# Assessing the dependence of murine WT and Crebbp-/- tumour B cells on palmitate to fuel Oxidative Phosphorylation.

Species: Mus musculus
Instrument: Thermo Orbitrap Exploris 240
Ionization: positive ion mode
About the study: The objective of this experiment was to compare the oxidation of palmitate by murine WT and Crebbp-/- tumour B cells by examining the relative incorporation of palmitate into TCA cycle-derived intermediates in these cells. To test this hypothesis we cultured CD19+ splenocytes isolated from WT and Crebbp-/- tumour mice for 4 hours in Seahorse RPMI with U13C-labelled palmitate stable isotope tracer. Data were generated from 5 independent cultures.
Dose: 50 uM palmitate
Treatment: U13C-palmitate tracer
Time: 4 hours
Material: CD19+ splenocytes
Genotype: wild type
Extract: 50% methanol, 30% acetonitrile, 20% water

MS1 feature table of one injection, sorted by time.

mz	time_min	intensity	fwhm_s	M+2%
295.227	2.40	5.2e4	42	-
227.128	2.40	4.2e4	17	-
225.148	2.42	7.1e4	28	-
213.185	2.42	6.3e4	21	-
237.185	2.42	5.7e4	38	-
185.154	2.42	4.2e4	34	-
137.107	2.43	4.2e5	19	-
151.123	2.43	1.5e5	15	-
343.154	2.43	1.5e5	33	-
250.209	2.43	8.4e4	20	-
251.091	2.43	6.6e4	41	-
251.201	2.43	5.6e4	35	-
267.195	2.43	5.2e4	114	-
98.071	2.45	8.8e5	4	-
103.087	2.45	6.1e5	7	-
257.150	2.45	5.3e5	41	-
74.060	2.45	5.2e5	9	-
101.071	2.45	4.7e5	4	-
124.087	2.45	3.6e5	7	-
122.071	2.45	1.9e5	9	-
241.180	2.45	1.1e5	53	-
297.243	2.45	1.1e5	47	-
360.181	2.45	9.8e4	52	-
425.363	2.45	9.4e4	48	-
269.248	2.45	7.8e4	56	-
149.060	2.45	7.3e4	60	-
211.133	2.45	6.9e4	30	-
402.250	2.45	4.9e4	21	-
242.158	2.45	4.9e4	30	-
399.108	2.45	4.2e4	8	-
538.162	2.46	1.7e5	19	-
315.123	2.46	8.8e4	125	-
366.211	2.46	8.0e4	44	-
468.390	2.46	6.5e4	36	-
229.143	2.46	6.5e4	39	-
197.154	2.46	6.1e4	72	-
202.144	2.46	5.0e4	35	-
311.258	2.46	4.9e4	13	-
300.290	2.48	2.4e5	14	-
297.160	2.48	1.9e5	29	-
269.211	2.48	1.2e5	47	-
134.097	2.48	8.1e4	10	-
179.064	2.48	6.0e4	12	-
282.279	2.48	5.9e4	12	-
253.180	2.48	5.4e4	34	-
104.107	2.49	1.3e5	28	-
255.196	2.49	1.2e5	28	-
380.337	2.49	1.0e5	21	-
243.149	2.49	9.3e4	24	-
239.164	2.49	6.9e4	36	-
759.223	2.49	6.6e4	26	-
406.222	2.49	6.1e4	75	-
267.175	2.49	5.4e4	22	-
271.118	2.49	4.9e4	12	-
257.165	2.49	4.6e4	28	-
558.161	2.49	4.1e4	15	-
228.196	2.51	5.0e5	140	-
137.115	2.51	2.1e5	18	-
251.103	2.51	1.4e5	30	-
370.234	2.51	1.3e5	43	-
370.186	2.51	1.0e5	19	-
331.202	2.51	8.7e4	38	-
238.092	2.51	8.2e4	20	-
251.185	2.51	6.8e4	26	-
223.169	2.51	6.4e4	29	-
309.227	2.51	5.6e4	7	-
394.046	2.51	5.4e4	36	-
330.264	2.51	5.1e4	32	-
298.274	2.51	4.1e4	9	-
239.139	2.53	8.3e5	4	-
165.147	2.53	2.3e5	19	-
215.128	2.53	1.1e5	13	-
312.326	2.53	1.0e5	37	-
300.202	2.53	7.7e4	15	-
286.238	2.53	7.7e4	46	-
316.069	2.53	6.4e4	34	-
298.163	2.53	4.6e4	23	-
124.095	2.53	4.5e4	9	-
703.575	2.54	9.3e5	13	-
536.166	2.54	5.9e5	19	-
174.128	2.54	2.3e5	13	-
332.186	2.54	1.9e5	108	-
735.683	2.54	1.7e5	16	-
239.149	2.54	1.3e5	18	-
332.149	2.54	1.2e5	46	-
162.105	2.54	1.2e5	12	-
612.182	2.54	1.2e5	21	-
719.629	2.54	1.1e5	13	-
212.143	2.54	9.9e4	26	-
161.112	2.54	9.5e4	7	-
289.139	2.54	7.0e4	52	-
230.118	2.54	6.6e4	26	-
272.222	2.54	6.6e4	32	-
570.458	2.54	6.0e4	22	-
300.253	2.54	5.3e4	27	-
265.107	2.54	5.0e4	17	-
198.053	2.54	4.7e4	7	-
437.228	2.54	4.5e4	8	-
191.154	2.54	4.5e4	6	-
737.699	2.54	4.4e4	12	-
